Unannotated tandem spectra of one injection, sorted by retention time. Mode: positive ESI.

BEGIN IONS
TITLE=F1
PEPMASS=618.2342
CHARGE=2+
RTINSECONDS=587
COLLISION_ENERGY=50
147.8083 33
173.9048 34
228.4269 73
261.0877 100
308.4875 37
454.5410 40
559.1717 53
1132.6757 39
1185.8206 40
END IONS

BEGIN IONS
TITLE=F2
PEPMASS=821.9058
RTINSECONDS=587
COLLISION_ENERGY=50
196.9398 87
226.2827 100
395.8682 93
782.5490 87
END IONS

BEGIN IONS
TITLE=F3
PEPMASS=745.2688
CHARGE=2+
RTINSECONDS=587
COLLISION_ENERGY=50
261.0872 100
277.0599 34
278.6271 15
1133.3279 17
END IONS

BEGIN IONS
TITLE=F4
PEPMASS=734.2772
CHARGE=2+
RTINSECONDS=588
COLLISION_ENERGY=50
162.6259 11
181.7559 10
239.1054 100
277.0542 57
285.5297 10
295.0637 10
515.1508 88
545.4258 11
END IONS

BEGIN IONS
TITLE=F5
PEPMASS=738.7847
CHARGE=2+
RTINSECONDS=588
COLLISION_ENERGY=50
157.1330 3
158.1370 1
261.0878 100
262.0907 36
263.0843 12
499.1844 1
500.1878 1
END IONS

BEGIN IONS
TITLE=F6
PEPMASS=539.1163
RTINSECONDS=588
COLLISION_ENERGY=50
128.0953 8
139.1747 5
161.8972 5
191.9065 5
299.0051 10
301.0190 100
539.1196 17
END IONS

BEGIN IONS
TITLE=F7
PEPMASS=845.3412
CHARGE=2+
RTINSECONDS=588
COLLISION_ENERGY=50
160.3110 70
239.1054 100
261.0892 98
452.3168 72
545.3674 84
1350.4386 75
END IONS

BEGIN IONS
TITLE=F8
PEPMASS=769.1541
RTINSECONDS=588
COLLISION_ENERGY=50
84.3716 75
111.5858 85
188.6810 88
228.4301 100
END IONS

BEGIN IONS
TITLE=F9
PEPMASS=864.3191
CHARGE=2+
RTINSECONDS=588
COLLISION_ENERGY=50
261.0873 100
277.0627 58
310.9636 16
455.9508 18
654.6877 15
805.1116 16
END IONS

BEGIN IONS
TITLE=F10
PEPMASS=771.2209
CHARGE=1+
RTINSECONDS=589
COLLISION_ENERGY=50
103.0887 5
295.0253 21
296.0234 100
337.0524 5
534.1238 22
559.6385 6
661.0267 5
END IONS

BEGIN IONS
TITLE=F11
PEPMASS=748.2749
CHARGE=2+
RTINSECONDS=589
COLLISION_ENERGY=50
228.4273 21
261.0874 100
283.0702 87
593.2462 19
END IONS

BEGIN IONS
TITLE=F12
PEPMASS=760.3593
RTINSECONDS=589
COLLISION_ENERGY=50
90.0266 6
130.8580 5
221.0600 6
261.0895 10
265.8074 6
283.0695 100
284.0727 49
288.1885 5
END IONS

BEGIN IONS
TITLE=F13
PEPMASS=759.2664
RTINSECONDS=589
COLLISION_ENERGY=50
157.1338 1
222.9978 1
228.7635 1
261.0874 9
283.0409 2
283.0695 100
283.1097 3
377.6962 1
521.1649 1
682.0943 1
END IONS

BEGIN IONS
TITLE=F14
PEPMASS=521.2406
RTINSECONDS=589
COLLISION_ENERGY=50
62.0739 2
261.0887 5
283.0697 100
283.1098 2
324.0974 3
END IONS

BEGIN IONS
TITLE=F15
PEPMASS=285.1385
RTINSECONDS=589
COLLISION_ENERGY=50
84.9890 14
131.1172 20
240.1089 76
241.1016 100
END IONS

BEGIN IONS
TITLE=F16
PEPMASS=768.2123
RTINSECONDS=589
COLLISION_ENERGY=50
91.4566 83
106.1383 84
145.5227 85
251.8992 100
END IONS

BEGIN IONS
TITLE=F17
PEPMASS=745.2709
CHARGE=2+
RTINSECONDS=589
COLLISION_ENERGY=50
152.4740 82
352.6006 80
353.5832 81
646.0809 82
973.2575 81
1011.6658 100
END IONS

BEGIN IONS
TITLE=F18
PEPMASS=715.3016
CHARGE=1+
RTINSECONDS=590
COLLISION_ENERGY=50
131.1183 12
164.1863 9
239.1057 100
326.6898 9
END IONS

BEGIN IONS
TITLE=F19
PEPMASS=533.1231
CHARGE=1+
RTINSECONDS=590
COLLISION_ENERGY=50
175.2248 4
214.1016 5
296.0233 100
296.0661 5
309.7340 5
END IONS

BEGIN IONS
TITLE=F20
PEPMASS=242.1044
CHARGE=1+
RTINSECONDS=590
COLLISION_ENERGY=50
123.5995 11
127.8079 11
132.1214 14
136.9065 11
242.1053 100
END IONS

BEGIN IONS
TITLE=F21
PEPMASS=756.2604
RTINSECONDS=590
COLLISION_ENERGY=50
103.9036 97
151.9367 100
175.0830 96
216.0322 94
451.1719 92
END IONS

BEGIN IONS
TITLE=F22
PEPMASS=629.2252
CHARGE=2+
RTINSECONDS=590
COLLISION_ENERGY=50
184.7989 80
188.4351 76
263.3302 100
382.8533 95
1210.6570 84
END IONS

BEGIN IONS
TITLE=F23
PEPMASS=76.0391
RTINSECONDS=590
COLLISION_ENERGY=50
64.0912 45
76.0393 100
END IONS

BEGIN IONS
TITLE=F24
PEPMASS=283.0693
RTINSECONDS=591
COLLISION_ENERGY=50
56.9578 2
70.0652 3
75.0712 2
88.0756 4
89.0600 2
128.0939 3
131.1177 16
152.0383 3
228.9517 3
239.0800 2
239.1057 100
283.0695 47
END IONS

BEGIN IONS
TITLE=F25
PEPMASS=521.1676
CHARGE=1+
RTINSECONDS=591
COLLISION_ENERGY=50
59.7341 5
74.6120 4
75.6540 5
78.7428 4
120.4614 4
251.1394 6
261.0868 7
283.0696 100
END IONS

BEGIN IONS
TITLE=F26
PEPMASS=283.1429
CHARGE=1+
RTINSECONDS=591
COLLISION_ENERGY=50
91.0633 8
131.1178 12
239.1054 100
240.1089 43
END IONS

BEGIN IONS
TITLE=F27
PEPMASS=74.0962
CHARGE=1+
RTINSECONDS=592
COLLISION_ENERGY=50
46.0651 10
74.0964 100
END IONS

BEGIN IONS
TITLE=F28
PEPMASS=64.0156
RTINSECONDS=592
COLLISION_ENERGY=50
45.8352 100
46.0145 90
46.1228 85
48.1368 100
49.5061 84
50.1885 89
50.5429 97
50.6331 95
52.8714 86
53.0251 76
53.8004 89
53.8475 88
54.2829 100
55.7155 100
56.8976 85
56.9053 90
59.1657 98
59.8123 99
62.4362 91
64.0161 77
END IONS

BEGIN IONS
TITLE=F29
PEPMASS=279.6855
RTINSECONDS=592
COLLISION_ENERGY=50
55.2694 35
58.6251 41
85.5531 42
86.1678 43
111.4180 36
115.0823 43
183.9460 37
279.6869 100
END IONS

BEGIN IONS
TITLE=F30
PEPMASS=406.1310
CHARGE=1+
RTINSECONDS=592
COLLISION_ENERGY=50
51.8278 16
52.5613 16
55.3820 14
56.1340 19
72.8503 15
76.7393 16
92.4921 16
94.3581 19
94.7501 17
116.0630 18
163.6418 17
377.3322 20
406.1325 100
END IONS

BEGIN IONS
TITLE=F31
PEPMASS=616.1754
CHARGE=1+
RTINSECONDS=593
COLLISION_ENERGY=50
115.0618 18
167.1353 19
168.9063 16
171.0672 23
254.9612 18
498.1485 72
499.1498 93
507.2194 21
558.1614 100
END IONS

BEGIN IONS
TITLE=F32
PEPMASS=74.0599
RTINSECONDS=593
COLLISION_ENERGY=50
46.0650 100
74.0599 7
END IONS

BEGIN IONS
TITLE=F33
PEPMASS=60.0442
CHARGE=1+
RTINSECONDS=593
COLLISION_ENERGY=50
41.2513 1
41.4671 1
42.0337 2
43.0178 40
43.0490 1
60.0443 100
END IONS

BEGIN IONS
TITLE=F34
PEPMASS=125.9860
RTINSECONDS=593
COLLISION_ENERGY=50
40.1150 37
40.6937 40
80.4361 36
84.4595 43
91.5258 42
108.0449 100
END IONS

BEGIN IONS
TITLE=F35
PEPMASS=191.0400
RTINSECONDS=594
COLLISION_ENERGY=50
44.3474 18
55.3276 18
60.4337 17
75.2777 18
107.1767 18
134.9177 19
191.0402 100
END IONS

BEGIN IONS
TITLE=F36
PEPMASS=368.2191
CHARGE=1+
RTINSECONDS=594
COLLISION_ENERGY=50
56.0906 78
104.4900 88
299.2603 100
302.6231 91
END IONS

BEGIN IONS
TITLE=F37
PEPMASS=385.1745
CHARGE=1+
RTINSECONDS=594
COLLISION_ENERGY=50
84.0444 35
128.1642 31
147.0762 53
201.9864 38
239.1058 100
END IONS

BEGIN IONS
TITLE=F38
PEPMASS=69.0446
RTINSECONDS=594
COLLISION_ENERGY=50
52.2442 11
55.0689 10
57.6047 10
60.9061 10
69.0447 100
END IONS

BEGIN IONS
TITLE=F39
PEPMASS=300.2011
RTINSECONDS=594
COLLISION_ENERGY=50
56.2296 100
65.3353 90
93.4692 89
101.8696 90
120.6357 100
END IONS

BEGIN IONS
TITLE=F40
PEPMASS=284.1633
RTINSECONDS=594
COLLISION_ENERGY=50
52.4823 49
106.1506 46
110.5310 52
147.2447 48
174.6170 44
239.1062 100
254.5799 50
275.1440 50
END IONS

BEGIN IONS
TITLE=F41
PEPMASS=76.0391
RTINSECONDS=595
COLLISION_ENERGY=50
40.1256 29
49.7477 28
76.0394 100
END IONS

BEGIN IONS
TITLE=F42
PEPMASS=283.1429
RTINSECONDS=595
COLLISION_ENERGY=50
57.1673 20
60.3130 20
63.4235 23
67.5107 19
99.2068 20
214.5690 20
239.1041 100
END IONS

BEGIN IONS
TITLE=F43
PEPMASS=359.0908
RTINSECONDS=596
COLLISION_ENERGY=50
62.5313 7
81.4799 7
106.4648 6
110.7657 6
134.7316 6
191.0402 100
END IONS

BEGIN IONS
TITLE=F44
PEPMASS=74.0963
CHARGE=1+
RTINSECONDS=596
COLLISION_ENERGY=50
46.0651 10
74.0964 100
END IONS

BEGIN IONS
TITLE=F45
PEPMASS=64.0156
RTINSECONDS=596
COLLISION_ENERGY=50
45.1944 100
END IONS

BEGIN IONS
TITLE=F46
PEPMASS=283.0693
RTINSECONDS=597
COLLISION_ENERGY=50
54.6086 16
65.2460 18
73.6861 17
79.2254 16
85.0511 16
95.2909 20
103.4252 18
138.3566 16
138.5426 17
239.1064 100
283.0708 97
END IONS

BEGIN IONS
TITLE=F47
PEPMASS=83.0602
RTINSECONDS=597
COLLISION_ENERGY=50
42.0337 100
83.0603 19
END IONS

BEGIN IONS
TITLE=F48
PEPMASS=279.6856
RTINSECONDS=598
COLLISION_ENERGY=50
58.0648 60
80.2151 65
202.3999 68
221.3305 57
279.6873 100
END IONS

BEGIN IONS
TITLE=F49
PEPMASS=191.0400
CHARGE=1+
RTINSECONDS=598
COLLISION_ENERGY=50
62.9819 9
70.5195 5
81.2335 6
85.2717 5
173.0303 16
191.0403 100
END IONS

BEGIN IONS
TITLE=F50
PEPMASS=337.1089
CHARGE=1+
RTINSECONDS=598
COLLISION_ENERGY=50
58.1425 39
87.6200 42
103.0312 43
191.0412 100
END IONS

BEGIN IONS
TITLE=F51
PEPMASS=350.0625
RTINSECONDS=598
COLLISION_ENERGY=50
69.8870 36
99.9719 48
116.9987 100
117.9822 38
160.0052 39
END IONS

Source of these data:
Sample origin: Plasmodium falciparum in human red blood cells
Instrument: Thermo Orbitrap Exploris 240
Run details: material: red blood cells; health: infected; strain: PfD7-GFP; treatment: vehicle (DMSO); time: 12 h; chromatography: HILIC; Atlantis Premier BEH Z-HILIC (100 x 2.1mm, 1.7um)
Study: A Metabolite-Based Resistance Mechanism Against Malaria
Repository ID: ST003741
